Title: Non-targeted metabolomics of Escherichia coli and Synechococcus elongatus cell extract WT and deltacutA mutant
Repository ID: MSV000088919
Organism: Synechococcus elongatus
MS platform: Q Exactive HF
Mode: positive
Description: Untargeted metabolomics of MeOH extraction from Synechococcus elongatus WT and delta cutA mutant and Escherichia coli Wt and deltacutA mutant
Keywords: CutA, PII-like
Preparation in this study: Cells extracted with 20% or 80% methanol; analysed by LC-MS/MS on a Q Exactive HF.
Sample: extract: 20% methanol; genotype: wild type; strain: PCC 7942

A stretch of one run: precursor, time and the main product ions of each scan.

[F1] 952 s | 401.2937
m/z 74.0970 I 1000
m/z 152.0290 I 34
m/z 183.1620 I 113
m/z 218.1990 I 115
m/z 303.3294 I 41
m/z 349.0527 I 37

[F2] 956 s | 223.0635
m/z 56.9653 I 159
m/z 73.0473 I 64
m/z 91.0576 I 83
m/z 93.0545 I 53
m/z 100.9910 I 56
m/z 112.9902 I 51
m/z 131.0017 I 370
m/z 149.0121 I 1000
m/z 149.0437 I 42
m/z 150.1655 I 44
m/z 167.0224 I 233
m/z 172.0280 I 70
m/z 181.1210 I 44
m/z 207.0334 I 49
m/z 209.0115 I 108
m/z 223.0629 I 143

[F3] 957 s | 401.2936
m/z 74.0970 I 1000
m/z 91.9166 I 26
m/z 146.8114 I 24
m/z 160.9330 I 25
m/z 171.8623 I 24
m/z 183.1618 I 129
m/z 218.1890 I 134
m/z 303.3040 I 26
m/z 303.3426 I 40

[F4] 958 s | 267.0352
m/z 73.0474 I 1000
m/z 91.0578 I 901
m/z 225.0419 I 82
m/z 227.0217 I 138
m/z 229.0011 I 418
m/z 252.9836 I 326
m/z 265.0191 I 169
m/z 267.0340 I 288

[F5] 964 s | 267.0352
m/z 61.0110 I 27
m/z 73.0474 I 1000
m/z 75.0266 I 24
m/z 91.0578 I 858
m/z 114.0736 I 48
m/z 192.9828 I 25
m/z 211.0279 I 64
m/z 221.9844 I 23
m/z 223.0263 I 24
m/z 225.0418 I 50
m/z 227.0224 I 119
m/z 229.0014 I 384
m/z 240.9473 I 29
m/z 247.0115 I 60
m/z 248.9895 I 46
m/z 250.9693 I 41
m/z 251.0039 I 87
m/z 252.9833 I 259
m/z 265.0196 I 231
m/z 267.0349 I 226

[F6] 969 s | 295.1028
m/z 73.0474 I 226
m/z 91.0576 I 276
m/z 93.9569 I 62
m/z 225.0430 I 131
m/z 266.9988 I 318
m/z 281.0515 I 229
m/z 283.0300 I 1000

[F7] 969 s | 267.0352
m/z 61.0109 I 27
m/z 73.0473 I 1000
m/z 75.0267 I 30
m/z 91.0578 I 878
m/z 114.0734 I 47
m/z 211.0273 I 42
m/z 221.9802 I 20
m/z 223.0269 I 22
m/z 225.0415 I 50
m/z 227.0220 I 124
m/z 229.0015 I 371
m/z 240.9469 I 39
m/z 247.0126 I 61
m/z 248.9875 I 62
m/z 250.9694 I 27
m/z 251.0039 I 84
m/z 252.0142 I 21
m/z 252.9830 I 275
m/z 253.0108 I 21
m/z 265.0193 I 214
m/z 267.0347 I 202

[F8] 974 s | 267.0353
m/z 61.0109 I 30
m/z 73.0473 I 1000
m/z 75.0266 I 27
m/z 91.0578 I 845
m/z 114.0736 I 44
m/z 209.0119 I 28
m/z 210.9911 I 26
m/z 211.0265 I 46
m/z 225.0425 I 69
m/z 227.0219 I 102
m/z 228.9759 I 22
m/z 229.0013 I 370
m/z 247.0115 I 68
m/z 248.9874 I 51
m/z 250.9715 I 22
m/z 251.0045 I 71
m/z 252.9832 I 277
m/z 265.0195 I 231
m/z 267.0349 I 202

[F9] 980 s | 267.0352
m/z 59.0317 I 23
m/z 61.0111 I 21
m/z 73.0473 I 1000
m/z 75.0267 I 23
m/z 91.0578 I 862
m/z 114.0736 I 41
m/z 192.9828 I 23
m/z 210.9909 I 24
m/z 211.0266 I 48
m/z 223.0280 I 28
m/z 225.0413 I 60
m/z 227.0219 I 115
m/z 229.0014 I 380
m/z 247.0119 I 49
m/z 248.9879 I 52
m/z 250.9673 I 28
m/z 251.0043 I 72
m/z 252.9827 I 252
m/z 265.0192 I 221
m/z 267.0349 I 214

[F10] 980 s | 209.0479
m/z 125.0823 I 507
m/z 128.0647 I 173
m/z 177.9494 I 173
m/z 179.9605 I 185
m/z 192.9808 I 180
m/z 207.0329 I 330
m/z 209.0465 I 1000

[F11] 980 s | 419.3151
m/z 57.0705 I 494
m/z 71.0860 I 1000
m/z 85.1016 I 474
m/z 149.0232 I 930

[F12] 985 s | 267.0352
m/z 59.0319 I 21
m/z 73.0473 I 1000
m/z 75.0265 I 21
m/z 91.0578 I 892
m/z 114.0734 I 43
m/z 192.9829 I 29
m/z 210.9904 I 25
m/z 211.0264 I 57
m/z 223.0266 I 22
m/z 225.0420 I 54
m/z 227.0221 I 120
m/z 229.0014 I 356
m/z 247.0109 I 49
m/z 248.9891 I 41
m/z 251.0034 I 70
m/z 251.9752 I 22
m/z 252.9831 I 241
m/z 265.0194 I 234
m/z 267.0343 I 177

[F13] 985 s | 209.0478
m/z 125.0824 I 528
m/z 135.0234 I 661
m/z 167.0554 I 239
m/z 192.9806 I 233
m/z 207.0323 I 400
m/z 209.0475 I 1000

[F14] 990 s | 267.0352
m/z 59.0319 I 21
m/z 73.0473 I 1000
m/z 75.0266 I 24
m/z 91.0578 I 846
m/z 114.0736 I 42
m/z 210.9924 I 28
m/z 211.0269 I 62
m/z 225.0433 I 71
m/z 227.0228 I 119
m/z 229.0013 I 367
m/z 229.0268 I 21
m/z 240.9474 I 29
m/z 247.0142 I 53
m/z 248.9895 I 40
m/z 251.0036 I 77
m/z 252.9832 I 265
m/z 265.0192 I 207
m/z 267.0349 I 213

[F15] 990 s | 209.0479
m/z 123.0232 I 567
m/z 125.0823 I 735
m/z 135.0230 I 1000
m/z 153.0331 I 334
m/z 192.9816 I 299
m/z 209.0478 I 862

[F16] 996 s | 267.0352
m/z 61.0111 I 27
m/z 73.0473 I 1000
m/z 75.0266 I 22
m/z 91.0577 I 954
m/z 114.0737 I 32
m/z 192.9818 I 23
m/z 211.0264 I 74
m/z 223.0264 I 29
m/z 225.0424 I 62
m/z 227.0221 I 130
m/z 229.0014 I 397
m/z 247.0116 I 50
m/z 248.9895 I 48
m/z 251.0034 I 94
m/z 251.9770 I 23
m/z 252.9829 I 255
m/z 265.0194 I 228
m/z 267.0351 I 233

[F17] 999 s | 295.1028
m/z 71.0604 I 51
m/z 73.0474 I 239
m/z 87.0710 I 51
m/z 91.0578 I 263
m/z 224.2465 I 76
m/z 225.0424 I 99
m/z 241.9317 I 65
m/z 265.0190 I 90
m/z 266.9989 I 357
m/z 281.0524 I 230
m/z 283.0303 I 1000
m/z 285.0078 I 57

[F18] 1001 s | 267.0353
m/z 61.0115 I 22
m/z 73.0473 I 1000
m/z 75.0273 I 31
m/z 91.0577 I 950
m/z 114.0731 I 51
m/z 211.0267 I 61
m/z 223.0275 I 23
m/z 225.0425 I 74
m/z 227.0218 I 116
m/z 229.0011 I 381
m/z 240.9468 I 24
m/z 247.0119 I 57
m/z 248.9881 I 51
m/z 250.9710 I 28
m/z 251.0050 I 96
m/z 252.9829 I 261
m/z 265.0197 I 216
m/z 267.0349 I 211

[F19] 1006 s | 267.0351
m/z 61.0111 I 22
m/z 73.0473 I 1000
m/z 75.0265 I 22
m/z 91.0577 I 872
m/z 114.0736 I 42
m/z 211.0267 I 61
m/z 220.2805 I 20
m/z 223.0268 I 22
m/z 225.0420 I 49
m/z 227.0221 I 116
m/z 229.0013 I 320
m/z 240.9471 I 30
m/z 247.0127 I 51
m/z 248.9871 I 47
m/z 250.9717 I 31
m/z 251.0025 I 75
m/z 252.9828 I 256
m/z 253.0104 I 21
m/z 265.0191 I 206
m/z 267.0350 I 225

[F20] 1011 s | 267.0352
m/z 59.0317 I 21
m/z 73.0473 I 1000
m/z 75.0265 I 33
m/z 91.0577 I 874
m/z 114.0732 I 34
m/z 192.9810 I 26
m/z 209.0106 I 21
m/z 211.0266 I 69
m/z 223.0276 I 25
m/z 225.0420 I 43
m/z 227.0228 I 79
m/z 228.9760 I 24
m/z 229.0013 I 356
m/z 240.9460 I 26
m/z 247.0133 I 53
m/z 248.9892 I 44
m/z 251.0042 I 78
m/z 252.9830 I 247
m/z 265.0192 I 237
m/z 267.0344 I 196

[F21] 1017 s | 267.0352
m/z 73.0473 I 1000
m/z 75.0267 I 22
m/z 91.0577 I 859
m/z 114.0735 I 41
m/z 210.9902 I 23
m/z 211.0267 I 59
m/z 223.0263 I 24
m/z 225.0423 I 62
m/z 227.0223 I 99
m/z 229.0012 I 337
m/z 240.9463 I 31
m/z 247.0120 I 45
m/z 248.9879 I 51
m/z 251.0046 I 81
m/z 252.9829 I 255
m/z 265.0193 I 230
m/z 267.0348 I 209

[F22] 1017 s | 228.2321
m/z 57.0705 I 52
m/z 142.9818 I 104
m/z 153.9854 I 58
m/z 154.9818 I 260
m/z 168.9976 I 55
m/z 172.9927 I 55
m/z 180.0015 I 39
m/z 180.9962 I 33
m/z 198.0129 I 32
m/z 199.0085 I 222
m/z 211.0080 I 74
m/z 228.2320 I 1000

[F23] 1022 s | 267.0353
m/z 61.0110 I 20
m/z 73.0474 I 1000
m/z 75.0266 I 26
m/z 91.0578 I 861
m/z 114.0735 I 44
m/z 210.9908 I 28
m/z 211.0272 I 57
m/z 225.0427 I 54
m/z 227.0216 I 120
m/z 228.9761 I 25
m/z 229.0013 I 403
m/z 240.9464 I 30
m/z 247.0123 I 64
m/z 248.9889 I 43
m/z 251.0046 I 76
m/z 252.9829 I 261
m/z 265.0193 I 225
m/z 267.0349 I 228

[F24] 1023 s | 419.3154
m/z 50.0589 I 43
m/z 57.0706 I 508
m/z 71.0862 I 1000
m/z 72.0815 I 83
m/z 74.0969 I 136
m/z 85.1018 I 514
m/z 149.0234 I 897
m/z 245.7210 I 49
m/z 272.7875 I 51

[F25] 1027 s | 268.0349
m/z 71.0057 I 93
m/z 71.0102 I 77
m/z 73.0474 I 1000
m/z 74.0469 I 279
m/z 74.0508 I 128
m/z 91.0579 I 905
m/z 92.0572 I 209
m/z 178.9158 I 51
m/z 212.0275 I 62
m/z 226.0435 I 65
m/z 227.0219 I 50
m/z 228.0232 I 104
m/z 229.0014 I 157
m/z 230.0008 I 301
m/z 242.9891 I 46
m/z 245.1454 I 39
m/z 247.0132 I 46
m/z 249.9884 I 52
m/z 252.0051 I 112
m/z 253.9831 I 376
m/z 266.0199 I 344
m/z 268.0356 I 292

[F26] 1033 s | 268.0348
m/z 71.0055 I 130
m/z 73.0473 I 1000
m/z 74.0470 I 264
m/z 74.0509 I 132
m/z 91.0578 I 905
m/z 92.0574 I 186
m/z 114.0741 I 64
m/z 212.0276 I 41
m/z 227.0229 I 38
m/z 228.0225 I 113
m/z 229.0012 I 150
m/z 230.0012 I 307
m/z 234.2390 I 37
m/z 248.0124 I 83
m/z 249.9908 I 64
m/z 252.0052 I 122
m/z 252.0383 I 32
m/z 253.9833 I 336
m/z 266.0204 I 274
m/z 268.0354 I 251

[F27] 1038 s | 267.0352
m/z 61.0109 I 21
m/z 73.0473 I 1000
m/z 91.0577 I 826
m/z 114.0734 I 39
m/z 210.9904 I 23
m/z 211.0268 I 61
m/z 225.0423 I 55
m/z 227.0219 I 103
m/z 229.0012 I 328
m/z 240.9465 I 28
m/z 247.0127 I 43
m/z 248.9875 I 42
m/z 250.9695 I 20
m/z 251.0041 I 78
m/z 252.9831 I 214
m/z 265.0195 I 197
m/z 267.0346 I 194

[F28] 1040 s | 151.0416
m/z 50.0611 I 332
m/z 63.0336 I 290
m/z 73.0475 I 453
m/z 93.0543 I 573
m/z 95.0339 I 358
m/z 95.0856 I 607
m/z 100.9359 I 367
m/z 109.0654 I 559
m/z 109.1014 I 578
m/z 123.0792 I 381
m/z 151.0414 I 1000

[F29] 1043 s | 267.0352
m/z 61.0117 I 26
m/z 73.0474 I 1000
m/z 75.0273 I 27
m/z 91.0578 I 943
m/z 114.0732 I 45
m/z 209.0122 I 23
m/z 210.9910 I 23
m/z 211.0270 I 53
m/z 225.0424 I 61
m/z 227.0220 I 114
m/z 229.0013 I 386
m/z 240.9474 I 31
m/z 247.0125 I 46
m/z 248.9885 I 46
m/z 250.9694 I 25
m/z 251.0043 I 101
m/z 252.0174 I 20
m/z 252.9830 I 288
m/z 265.0194 I 245
m/z 267.0347 I 219

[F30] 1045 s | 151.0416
m/z 56.0307 I 381
m/z 81.0704 I 616
m/z 91.0577 I 431
m/z 95.0858 I 668
m/z 100.9355 I 446
m/z 105.0704 I 473
m/z 109.0654 I 467
m/z 122.1262 I 380
m/z 151.0412 I 1000

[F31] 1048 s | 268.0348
m/z 59.0319 I 41
m/z 71.0053 I 114
m/z 71.0103 I 64
m/z 73.0474 I 1000
m/z 74.0468 I 225
m/z 74.0509 I 89
m/z 91.0578 I 974
m/z 92.0573 I 191
m/z 92.0624 I 42
m/z 212.0273 I 51
m/z 220.2676 I 96
m/z 226.0430 I 81
m/z 227.0229 I 53
m/z 228.0216 I 133
m/z 229.0008 I 195
m/z 230.0012 I 319
m/z 248.0113 I 59
m/z 251.9703 I 64
m/z 252.0044 I 94
m/z 253.9833 I 456
m/z 266.0194 I 340
m/z 268.0353 I 263

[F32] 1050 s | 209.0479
m/z 73.0475 I 177
m/z 91.0579 I 181
m/z 111.0668 I 551
m/z 125.0826 I 546
m/z 131.1659 I 164
m/z 167.0932 I 223
m/z 188.8628 I 146
m/z 192.9818 I 162
m/z 207.0342 I 243
m/z 209.0479 I 1000

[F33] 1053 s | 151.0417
m/z 64.0602 I 321
m/z 75.0440 I 402
m/z 93.0365 I 344
m/z 93.0544 I 412
m/z 93.9012 I 350
m/z 95.0857 I 652
m/z 100.9357 I 432
m/z 109.0653 I 826
m/z 109.1010 I 501
m/z 151.0417 I 1000

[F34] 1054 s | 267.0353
m/z 73.0474 I 1000
m/z 75.0266 I 21
m/z 91.0578 I 823
m/z 114.0734 I 39
m/z 192.9822 I 21
m/z 210.9905 I 23
m/z 211.0268 I 60
m/z 223.0267 I 25
m/z 225.0418 I 51
m/z 227.0221 I 100
m/z 229.0014 I 336
m/z 240.9462 I 28
m/z 247.0122 I 37
m/z 248.9873 I 52
m/z 250.9703 I 32
m/z 251.0047 I 81
m/z 252.9831 I 253
m/z 265.0196 I 230
m/z 267.0347 I 200

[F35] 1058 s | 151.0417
m/z 75.0442 I 283
m/z 81.0701 I 341
m/z 93.0547 I 434
m/z 95.0861 I 617
m/z 100.9358 I 570
m/z 109.0645 I 300
m/z 118.8523 I 287
m/z 151.0418 I 1000

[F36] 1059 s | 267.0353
m/z 61.0110 I 29
m/z 73.0473 I 1000
m/z 75.0266 I 32
m/z 91.0578 I 886
m/z 114.0733 I 40
m/z 192.9824 I 21
m/z 209.0119 I 21
m/z 210.9904 I 23
m/z 211.0267 I 53
m/z 218.7515 I 28
m/z 225.0418 I 51
m/z 227.0223 I 103
m/z 229.0013 I 355
m/z 240.9469 I 29
m/z 247.0126 I 47
m/z 248.9884 I 51
m/z 250.9692 I 22
m/z 251.0044 I 72
m/z 252.9831 I 262
m/z 265.0193 I 221
m/z 267.0347 I 207

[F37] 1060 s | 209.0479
m/z 56.9473 I 132
m/z 91.0575 I 192
m/z 111.0667 I 449
m/z 125.0826 I 493
m/z 192.9803 I 168
m/z 194.9972 I 143
m/z 207.0325 I 296
m/z 209.0475 I 1000

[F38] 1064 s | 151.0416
m/z 75.0266 I 492
m/z 95.0858 I 667
m/z 100.9354 I 566
m/z 101.0559 I 348
m/z 109.0654 I 542
m/z 109.1016 I 514
m/z 151.0418 I 1000

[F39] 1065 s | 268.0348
m/z 71.0054 I 117
m/z 71.0103 I 59
m/z 73.0473 I 1000
m/z 74.0466 I 183
m/z 74.0508 I 149
m/z 91.0577 I 899
m/z 92.0562 I 161
m/z 212.0277 I 72
m/z 218.7600 I 116
m/z 226.0441 I 57
m/z 227.0213 I 44
m/z 228.0221 I 123
m/z 229.0016 I 141
m/z 230.0012 I 276
m/z 241.9442 I 38
m/z 248.0132 I 53
m/z 249.9895 I 86
m/z 251.9727 I 57
m/z 252.0041 I 79
m/z 253.9833 I 349
m/z 266.0200 I 340
m/z 268.0357 I 270

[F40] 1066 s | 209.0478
m/z 86.9029 I 181
m/z 91.0578 I 193
m/z 111.0668 I 552
m/z 125.0825 I 714
m/z 167.0544 I 219
m/z 192.9820 I 236
m/z 194.9969 I 213
m/z 207.0325 I 341
m/z 209.0471 I 1000

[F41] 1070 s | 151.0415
m/z 95.0862 I 592
m/z 100.9358 I 836
m/z 109.0647 I 385
m/z 151.0418 I 1000

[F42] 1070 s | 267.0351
m/z 59.0318 I 20
m/z 61.0110 I 24
m/z 73.0473 I 1000
m/z 75.0266 I 26
m/z 91.0577 I 853
m/z 114.0736 I 46
m/z 210.9907 I 26
m/z 211.0266 I 64
m/z 217.9987 I 26
m/z 225.0421 I 69
m/z 227.0219 I 110
m/z 229.0014 I 355
m/z 240.9472 I 27
m/z 247.0126 I 47
m/z 248.9886 I 38
m/z 250.9694 I 24
m/z 251.0044 I 88
m/z 251.9774 I 21
m/z 252.9830 I 274
m/z 265.0193 I 221
m/z 267.0348 I 204

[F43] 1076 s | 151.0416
m/z 73.0471 I 344
m/z 75.0444 I 382
m/z 81.0703 I 532
m/z 91.0573 I 385
m/z 95.0857 I 742
m/z 100.9358 I 614
m/z 109.0649 I 611
m/z 109.1014 I 615
m/z 118.0314 I 355
m/z 123.0135 I 365
m/z 151.0417 I 1000

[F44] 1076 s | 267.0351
m/z 61.0111 I 28
m/z 73.0473 I 1000
m/z 75.0267 I 21
m/z 91.0577 I 903
m/z 114.0736 I 41
m/z 192.9826 I 21
m/z 211.0266 I 59
m/z 218.0132 I 35
m/z 225.0422 I 50
m/z 227.0219 I 109
m/z 229.0012 I 418
m/z 240.9465 I 29
m/z 247.0119 I 58
m/z 248.9889 I 48
m/z 250.9682 I 36
m/z 251.0047 I 77
m/z 252.9830 I 249
m/z 265.0194 I 237
m/z 267.0348 I 230
